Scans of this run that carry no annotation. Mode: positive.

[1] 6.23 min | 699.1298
280.141 (100), 120.080 (55), 110.070 (48), 251.153 (39), 136.074 (38), 298.136 (36), 129.102 (36), 393.224 (32), 209.097 (26), 262.130 (24), 223.152 (24), 419.219 (22), 122.068 (20), 270.141 (19), 121.085 (19), 157.133 (19), 690.341 (19), 132.099 (19)

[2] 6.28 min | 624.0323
622.029 (100), 540.005 (13), 477.988 (6), 558.015 (5), 475.992 (4), 393.969 (4), 455.986 (3), 624.033 (2), 413.976 (2)

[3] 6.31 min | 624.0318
622.029 (100), 540.005 (12), 477.988 (4), 558.015 (4), 393.970 (3), 455.986 (3), 415.970 (3), 475.992 (2), 413.976 (2)

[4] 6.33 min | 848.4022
129.101 (100), 136.076 (97), 217.135 (58), 172.114 (56), 120.079 (45), 245.132 (38), 110.069 (36), 297.191 (35), 283.135 (35), 159.089 (34), 200.140 (34), 104.052 (33), 166.088 (30), 229.124 (30), 187.139 (29), 226.118 (29), 143.114 (29), 235.110 (29)

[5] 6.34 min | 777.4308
120.080 (100), 129.101 (76), 173.127 (73), 110.071 (62), 159.090 (51), 102.054 (50), 706.426 (47), 187.108 (47), 155.077 (43), 186.124 (39), 136.074 (37), 169.094 (35), 296.192 (34), 231.168 (31), 680.334 (30), 174.132 (28), 228.131 (28), 526.789 (28)

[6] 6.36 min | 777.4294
120.079 (100), 173.127 (44), 201.121 (42), 110.071 (40), 129.102 (40), 132.101 (36), 593.344 (26), 280.139 (25), 231.169 (22), 141.101 (18), 706.425 (18), 169.097 (17), 298.139 (16), 185.128 (16), 159.111 (16), 393.221 (15), 565.347 (15), 251.149 (14)

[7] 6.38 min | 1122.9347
120.080 (100), 229.099 (45), 376.169 (45), 341.145 (45), 201.106 (41), 489.251 (29), 898.462 (28), 217.080 (24), 237.127 (22), 461.255 (21), 213.085 (21), 763.907 (20), 199.070 (19), 129.100 (19), 110.070 (18), 104.053 (18), 191.116 (17), 972.490 (16)

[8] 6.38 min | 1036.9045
120.080 (100), 706.418 (57), 129.101 (49), 201.106 (41), 376.169 (41), 110.071 (40), 136.074 (39), 237.121 (39), 209.100 (39), 343.205 (35), 104.054 (34), 341.143 (33), 350.167 (33), 1036.905 (32), 169.097 (31), 357.197 (31), 159.088 (30), 231.171 (30)

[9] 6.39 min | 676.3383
245.094 (100), 104.052 (83), 188.069 (68), 344.163 (54), 205.096 (47), 129.101 (46), 217.081 (44), 364.149 (35), 120.080 (21), 203.120 (19), 413.183 (19), 316.167 (19), 246.097 (19), 159.091 (19), 532.289 (16), 242.184 (16), 542.226 (15), 276.133 (15)

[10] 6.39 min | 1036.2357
120.081 (100), 229.097 (53), 706.422 (48), 159.090 (47), 110.070 (46), 707.423 (45), 217.083 (44), 169.096 (39), 376.168 (39), 201.118 (37), 1036.230 (37), 593.333 (33), 251.150 (32), 971.008 (30), 205.100 (29), 231.170 (28), 489.246 (27), 155.081 (26)

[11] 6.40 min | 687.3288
188.070 (100), 104.054 (88), 602.018 (70), 245.095 (61), 687.329 (47), 205.096 (44), 217.080 (44), 141.105 (42), 344.168 (39), 203.119 (39), 539.999 (29), 120.082 (28), 129.101 (28), 413.187 (25), 158.098 (25), 261.159 (25), 247.094 (24), 345.163 (24)

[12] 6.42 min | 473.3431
473.343 (100), 465.076 (12), 175.966 (12), 144.089 (11), 261.152 (10), 339.227 (10), 147.111 (10), 338.297 (10), 381.260 (10), 333.986 (10), 337.914 (10), 195.072 (9), 234.057 (9), 460.027 (9), 326.056 (9), 176.885 (9), 109.104 (8), 388.075 (8)

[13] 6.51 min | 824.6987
129.102 (100), 110.069 (52), 120.079 (46), 159.089 (45), 215.102 (26), 169.096 (24), 187.108 (21), 244.094 (21), 223.154 (20), 136.075 (20), 344.146 (20), 169.133 (20), 130.109 (19), 231.098 (19), 229.120 (19), 155.080 (19), 240.134 (19), 243.129 (19)

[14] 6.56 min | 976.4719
129.101 (100), 120.081 (45), 187.107 (29), 136.073 (28), 215.105 (25), 215.138 (21), 243.135 (18), 141.101 (17), 110.071 (17), 226.115 (14), 201.124 (13), 203.067 (13), 195.079 (12), 156.078 (12), 743.393 (12), 787.450 (12), 219.046 (12), 276.134 (12)

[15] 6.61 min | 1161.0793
129.102 (100), 120.081 (51), 243.132 (28), 228.172 (26), 215.102 (23), 356.226 (23), 233.166 (21), 201.122 (20), 577.153 (17), 244.089 (17), 357.176 (15), 187.107 (15), 231.171 (15), 695.372 (14), 202.084 (14), 398.235 (14), 136.075 (13), 676.239 (13)

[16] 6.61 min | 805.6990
129.101 (100), 159.091 (60), 110.070 (49), 120.080 (48), 136.075 (43), 185.160 (39), 240.135 (36), 226.118 (35), 200.137 (32), 186.118 (30), 129.066 (30), 167.123 (30), 229.120 (28), 171.076 (28), 201.126 (27), 635.339 (26), 194.091 (26), 337.180 (26)

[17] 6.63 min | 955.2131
129.102 (100), 159.091 (91), 120.080 (68), 245.095 (44), 240.093 (42), 216.095 (37), 344.159 (35), 104.050 (35), 387.186 (34), 110.072 (31), 345.171 (30), 542.220 (29), 243.132 (29), 355.120 (29), 242.149 (28), 258.110 (27), 186.126 (26), 413.185 (26)

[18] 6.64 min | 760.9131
129.102 (100), 217.136 (62), 120.080 (52), 136.075 (31), 240.134 (31), 110.072 (28), 199.108 (25), 197.126 (20), 213.082 (20), 623.030 (20), 231.099 (19), 172.115 (17), 266.161 (17), 167.080 (17), 279.119 (16), 329.153 (16), 381.230 (15), 187.072 (15)

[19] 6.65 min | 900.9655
129.102 (100), 120.079 (71), 136.075 (25), 207.110 (21), 217.131 (19), 127.090 (18), 201.123 (18), 159.087 (18), 638.348 (18), 555.268 (17), 197.126 (17), 199.070 (17), 187.148 (17), 270.109 (16), 215.104 (15), 311.166 (15), 226.122 (15), 823.511 (15)

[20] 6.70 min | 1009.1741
120.080 (100), 129.101 (59), 259.106 (53), 716.438 (39), 216.096 (37), 823.512 (30), 824.010 (29), 889.526 (26), 716.945 (24), 242.149 (23), 840.388 (20), 187.071 (20), 630.420 (19), 277.118 (18), 198.086 (18), 356.145 (16), 997.073 (16), 824.507 (16)

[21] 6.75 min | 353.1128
195.012 (100), 204.017 (56), 177.001 (49), 186.006 (47), 149.023 (34), 196.013 (19), 177.051 (17), 207.032 (16), 205.021 (15), 223.041 (13), 218.033 (12), 139.015 (11), 167.999 (10), 256.925 (10), 121.004 (10), 93.987 (10), 130.009 (10), 209.026 (10)

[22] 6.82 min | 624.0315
622.030 (100), 540.006 (13), 477.988 (5), 558.016 (4), 475.993 (4), 393.970 (4), 455.986 (4), 413.977 (3), 624.031 (2), 415.971 (2)

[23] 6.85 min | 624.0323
622.029 (100), 540.005 (14), 477.988 (5), 558.015 (5), 475.992 (4), 393.969 (3), 455.987 (3), 331.953 (2), 415.971 (2), 624.033 (2)

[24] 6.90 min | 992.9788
120.079 (100), 391.144 (80), 245.091 (79), 262.102 (77), 344.163 (76), 159.091 (74), 413.185 (56), 233.163 (50), 244.091 (46), 356.108 (46), 129.101 (43), 306.159 (42), 707.315 (42), 373.134 (41), 136.073 (41), 431.196 (39), 542.222 (36), 651.293 (36)

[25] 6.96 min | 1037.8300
245.095 (100), 1037.832 (71), 344.164 (63), 159.090 (61), 104.053 (48), 347.222 (46), 129.102 (43), 246.181 (42), 120.080 (38), 147.111 (37), 136.075 (34), 364.148 (34), 542.227 (33), 475.285 (29), 431.195 (28), 231.110 (24), 574.356 (23), 316.170 (21)

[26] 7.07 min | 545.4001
545.402 (100), 141.070 (13), 505.350 (12), 154.016 (12), 225.927 (12), 110.972 (11), 313.214 (11), 162.054 (11), 344.220 (11), 394.010 (11), 346.966 (11), 271.109 (11), 302.943 (11), 328.873 (11), 265.128 (10), 389.215 (10), 169.113 (10), 459.039 (10)

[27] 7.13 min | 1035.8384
159.091 (100), 120.082 (48), 129.104 (46), 245.095 (34), 244.094 (33), 344.161 (30), 490.281 (29), 101.069 (26), 560.250 (25), 147.115 (25), 661.341 (24), 538.768 (23), 136.076 (22), 542.224 (22), 797.424 (22), 574.291 (21), 345.171 (21), 770.931 (20)

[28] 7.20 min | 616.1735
616.174 (100), 557.162 (54), 558.164 (34), 614.181 (8), 498.150 (5), 319.198 (5), 576.918 (4), 489.273 (4), 555.173 (4), 558.029 (4), 276.925 (4), 363.044 (4), 359.262 (3), 614.410 (3), 355.216 (3), 557.031 (3), 246.916 (3), 320.012 (3)

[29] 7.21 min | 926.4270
129.104 (100), 159.090 (71), 136.076 (62), 120.080 (62), 116.068 (47), 227.102 (35), 217.079 (29), 325.185 (29), 578.302 (28), 272.118 (27), 285.152 (27), 502.219 (26), 110.071 (26), 239.149 (25), 532.269 (25), 276.168 (25), 638.363 (24), 158.083 (24)

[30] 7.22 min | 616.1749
616.176 (100), 557.163 (46), 558.165 (17), 498.148 (7), 614.179 (6), 555.169 (4), 559.166 (3), 556.169 (2), 540.000 (1), 497.155 (1), 496.157 (1)

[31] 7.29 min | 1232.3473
615.165 (100), 617.173 (37), 572.175 (27), 571.173 (26), 120.078 (23), 211.141 (21), 614.161 (21), 186.076 (18), 618.190 (18), 648.834 (18), 673.853 (16), 199.104 (16), 525.750 (16), 129.100 (16), 201.121 (16), 981.177 (15), 498.148 (15), 505.735 (15)

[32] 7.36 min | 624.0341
622.030 (100), 540.005 (13), 477.988 (5), 558.015 (5), 393.970 (4), 475.992 (3), 455.986 (3), 624.032 (2), 413.976 (2)

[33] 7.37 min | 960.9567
120.081 (100), 129.102 (99), 159.092 (85), 136.076 (73), 256.128 (68), 183.150 (61), 226.120 (53), 155.119 (52), 857.418 (51), 110.070 (46), 242.185 (46), 130.066 (44), 341.214 (44), 199.104 (41), 200.138 (41), 217.134 (40), 201.123 (40), 104.053 (39)

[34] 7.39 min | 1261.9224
326.170 (100), 794.400 (81), 204.133 (73), 136.076 (71), 1091.607 (63), 120.080 (57), 129.102 (54), 454.230 (53), 741.324 (50), 631.338 (48), 428.211 (45), 314.114 (44), 907.485 (42), 183.148 (40), 315.127 (40), 525.267 (37), 908.488 (36), 795.409 (34)

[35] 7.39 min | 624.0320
622.029 (100), 540.006 (12), 477.988 (5), 558.014 (4), 475.993 (3), 393.969 (3), 455.986 (2), 624.033 (2)

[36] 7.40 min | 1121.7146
326.170 (100), 136.075 (82), 120.080 (77), 204.133 (69), 183.148 (63), 794.403 (63), 907.485 (63), 244.092 (60), 315.128 (57), 454.226 (56), 129.101 (53), 242.149 (49), 314.117 (48), 1020.569 (46), 631.338 (45), 525.263 (44), 795.404 (42), 429.180 (41)

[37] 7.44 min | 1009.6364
136.075 (100), 120.080 (95), 326.170 (86), 244.091 (72), 794.400 (71), 315.128 (70), 314.116 (65), 183.149 (59), 907.481 (51), 204.134 (48), 242.148 (41), 454.227 (41), 129.101 (39), 525.266 (34), 346.173 (33), 795.405 (33), 631.336 (32), 211.142 (32)

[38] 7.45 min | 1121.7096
326.170 (100), 204.133 (88), 794.404 (83), 136.075 (79), 315.128 (68), 120.081 (63), 314.117 (62), 454.227 (62), 907.484 (58), 183.149 (57), 1091.605 (54), 1020.569 (53), 244.093 (50), 631.339 (48), 129.101 (45), 211.143 (41), 217.064 (38), 795.401 (35)

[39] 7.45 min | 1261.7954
326.170 (100), 794.402 (81), 314.117 (74), 204.133 (69), 454.229 (61), 1020.568 (58), 315.128 (52), 907.485 (49), 631.340 (43), 741.325 (42), 525.264 (42), 129.102 (41), 1091.605 (39), 120.080 (38), 244.092 (38), 908.482 (36), 136.074 (35), 183.149 (34)

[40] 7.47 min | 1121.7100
794.402 (100), 326.170 (93), 136.075 (81), 204.133 (80), 314.115 (78), 120.080 (77), 183.148 (65), 315.128 (65), 907.489 (58), 129.101 (52), 244.093 (51), 631.340 (45), 454.229 (43), 217.064 (43), 1020.566 (40), 795.403 (40), 525.264 (39), 317.216 (37)

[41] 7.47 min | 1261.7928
326.169 (100), 794.400 (68), 204.133 (61), 454.228 (56), 315.129 (46), 1020.569 (43), 741.322 (42), 183.149 (41), 907.486 (40), 314.115 (36), 1091.605 (32), 120.080 (32), 631.337 (31), 136.075 (31), 525.268 (29), 244.093 (28), 129.102 (27), 908.488 (24)

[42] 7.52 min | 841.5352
120.080 (100), 136.076 (97), 129.102 (89), 315.129 (46), 242.151 (30), 217.063 (29), 326.169 (27), 204.133 (27), 795.404 (25), 794.401 (25), 110.070 (24), 201.067 (23), 234.125 (23), 171.114 (23), 631.336 (22), 244.092 (22), 278.111 (22), 284.198 (21)

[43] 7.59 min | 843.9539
120.080 (100), 129.101 (70), 136.075 (65), 185.129 (53), 217.138 (50), 315.129 (49), 183.148 (48), 183.110 (45), 110.073 (38), 199.178 (36), 171.109 (34), 344.198 (31), 159.092 (30), 133.060 (30), 121.086 (29), 293.116 (28), 105.062 (28), 312.155 (27)

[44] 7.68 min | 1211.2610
302.080 (100), 415.163 (80), 484.251 (75), 644.279 (73), 320.090 (71), 433.175 (63), 562.215 (62), 120.080 (54), 485.254 (46), 284.070 (45), 272.170 (40), 761.310 (34), 185.128 (32), 772.341 (31), 173.127 (31), 258.108 (31), 311.134 (30), 329.143 (29)

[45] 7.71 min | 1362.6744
484.251 (100), 302.080 (87), 415.163 (64), 433.173 (55), 320.090 (52), 644.280 (52), 562.212 (38), 120.080 (35), 272.170 (31), 284.069 (29), 416.164 (28), 485.253 (27), 761.319 (25), 387.173 (20), 919.406 (17), 258.108 (16), 173.129 (16), 587.253 (16)

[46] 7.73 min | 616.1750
616.174 (100), 557.161 (65), 558.169 (30), 498.149 (14), 557.284 (12), 539.999 (10), 614.173 (8), 540.039 (8), 148.072 (7), 438.875 (7), 595.840 (7), 347.889 (7), 593.072 (7), 191.153 (7), 559.164 (7), 265.951 (7), 335.245 (7), 471.874 (7)

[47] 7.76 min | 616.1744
616.175 (100), 557.159 (46), 558.163 (21), 555.162 (11), 614.175 (10), 559.166 (10), 169.017 (7), 418.459 (7), 558.003 (7), 475.983 (7), 495.984 (7), 567.224 (7), 137.085 (6), 456.228 (6), 104.077 (6), 335.041 (6), 88.114 (6), 422.755 (6)

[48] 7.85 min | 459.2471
459.243 (100), 119.083 (59), 135.080 (27), 324.326 (25), 313.207 (24), 337.202 (20), 200.200 (20), 298.858 (19), 311.173 (17), 325.331 (17), 373.226 (17), 281.708 (16), 249.089 (16), 307.318 (16), 356.866 (15), 400.138 (15), 174.956 (15), 360.304 (15)

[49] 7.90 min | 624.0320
622.029 (100), 540.005 (12), 477.987 (5), 558.015 (4), 475.992 (3), 393.970 (3), 415.971 (2), 624.033 (2), 331.951 (2), 455.986 (2)

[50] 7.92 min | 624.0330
622.029 (100), 540.005 (11), 477.988 (5), 558.016 (4), 393.969 (3), 475.993 (3), 455.985 (3), 624.034 (3)

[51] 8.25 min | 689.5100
689.517 (100), 602.021 (42), 540.017 (32), 159.092 (16), 343.137 (15), 120.084 (14), 419.732 (14), 517.786 (14), 367.225 (14), 582.024 (13), 368.220 (13), 653.722 (13), 344.859 (12), 146.978 (12), 215.130 (12), 353.973 (12), 573.933 (12), 185.119 (12)

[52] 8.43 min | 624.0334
622.029 (100), 540.005 (13), 477.988 (5), 558.015 (4), 455.986 (3), 393.970 (3), 475.992 (3), 624.032 (3)

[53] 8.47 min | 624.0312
622.029 (100), 540.005 (13), 558.014 (5), 477.987 (4), 475.992 (4), 393.971 (4), 455.986 (3), 624.032 (2), 413.976 (2), 415.970 (2)

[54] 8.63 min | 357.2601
357.260 (100), 212.923 (11), 123.083 (8), 214.055 (8), 246.108 (8), 191.006 (7), 160.993 (7), 184.082 (7), 243.824 (7), 276.088 (7), 205.086 (7), 289.908 (7), 308.015 (7), 135.054 (6), 178.887 (6), 136.931 (6), 165.087 (6), 235.101 (6)

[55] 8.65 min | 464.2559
308.330 (100), 330.311 (21), 309.334 (18), 331.317 (9), 344.306 (8), 290.279 (8), 348.318 (6), 464.257 (5), 332.317 (5), 109.098 (4), 95.084 (4), 123.117 (4), 200.062 (4), 388.252 (4), 310.340 (4), 349.335 (3), 98.118 (3), 211.021 (3)

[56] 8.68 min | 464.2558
308.330 (100), 309.333 (28), 330.312 (26), 348.321 (7), 331.317 (7), 344.307 (5), 310.336 (4), 349.333 (3), 123.117 (3), 366.287 (3), 109.102 (3), 95.085 (3), 464.254 (2), 137.134 (2), 345.307 (2), 170.189 (2)

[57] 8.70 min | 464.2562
308.330 (100), 309.333 (23), 330.313 (23), 348.321 (10), 109.102 (8), 464.251 (7), 331.316 (5), 290.288 (5), 344.310 (5), 310.338 (4), 349.325 (4), 311.180 (4), 151.148 (4), 123.115 (3), 346.310 (3), 345.309 (3), 308.196 (3), 158.971 (3)

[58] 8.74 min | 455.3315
455.331 (100), 313.269 (23), 314.272 (13), 199.975 (6), 313.034 (6), 325.906 (6), 142.939 (6), 451.883 (6), 118.923 (6), 335.212 (6), 356.206 (6), 173.023 (6), 260.915 (6), 121.105 (6), 224.987 (6), 239.240 (6), 269.878 (6), 282.281 (6)

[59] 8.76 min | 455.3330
455.332 (100), 313.273 (26), 295.191 (14), 282.280 (11), 154.942 (10), 192.987 (9), 284.166 (9), 329.948 (9), 243.130 (8), 194.007 (8), 331.209 (8), 437.243 (8), 262.165 (8), 148.041 (8), 148.118 (8), 245.192 (8), 314.316 (8), 187.044 (8)

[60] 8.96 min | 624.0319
622.029 (100), 540.005 (16), 477.989 (7), 558.016 (5), 475.992 (4), 393.969 (3), 624.033 (3), 455.985 (3), 413.976 (3), 331.953 (2), 415.971 (2)

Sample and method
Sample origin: Homo sapiens
Acquired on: maXis
Study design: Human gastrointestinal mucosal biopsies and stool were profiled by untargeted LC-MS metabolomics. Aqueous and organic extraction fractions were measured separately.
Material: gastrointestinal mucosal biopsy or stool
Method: aqueous extract, maXis
Study: Human dataset
Tags: Human, Gastrointestinal tract
